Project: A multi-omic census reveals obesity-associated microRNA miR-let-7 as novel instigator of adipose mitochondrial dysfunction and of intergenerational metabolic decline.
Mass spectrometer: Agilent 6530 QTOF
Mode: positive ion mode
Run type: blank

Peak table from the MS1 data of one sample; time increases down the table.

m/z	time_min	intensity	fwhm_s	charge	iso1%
468.812	0.92	1.1e3	3	-	-
437.961	0.92	1.0e3	2	-	-
323.147	0.92	9.0e2	2	-	-
194.999	0.92	8.6e2	4	-	-
163.115	0.92	8.0e2	3	-	-
142.047	0.93	2.0e3	2	-	-
318.898	0.93	1.8e3	2	-	-
134.044	0.93	1.6e3	3	-	-
102.054	0.93	1.3e3	3	-	-
445.825	0.93	1.3e3	2	-	-
350.861	0.93	9.8e2	2	-	-
186.973	0.93	8.8e2	3	-	-
289.912	0.93	7.9e2	3	-	-
337.952	0.93	7.9e2	3	-	-
414.882	0.93	2.2e3	3	-	-
207.131	0.93	1.9e3	3	-	-
164.992	0.93	1.7e3	3	-	-
100.988	0.93	1.6e3	2	-	-
173.020	0.93	1.6e3	3	-	-
140.010	0.93	1.3e3	4	-	-
316.905	0.93	1.2e3	4	-	-
178.109	0.94	3.4e3	2	-	-
181.978	0.94	3.1e3	3	-	-
365.105	0.94	3.1e3	3	1	19
275.936	0.94	2.5e3	3	-	-
180.087	0.94	2.2e3	3	-	-
238.931	0.94	1.7e3	4	-	-
259.959	0.94	1.4e3	5	-	-
207.135	0.94	1.3e3	3	-	-
229.908	0.94	1.3e3	3	-	-
176.097	0.94	1.0e3	2	-	-
511.818	0.94	8.8e2	2	-	-
290.906	0.94	8.1e2	4	-	-
181.981	0.94	3.5e3	6	-	-
136.931	0.94	3.0e3	5	-	-
141.113	0.94	1.4e3	3	-	-
155.129	0.94	1.1e3	2	-	-
102.086	0.94	1.0e3	2	-	-
110.004	0.94	9.0e2	2	-	-
294.905	0.94	7.8e2	3	-	-
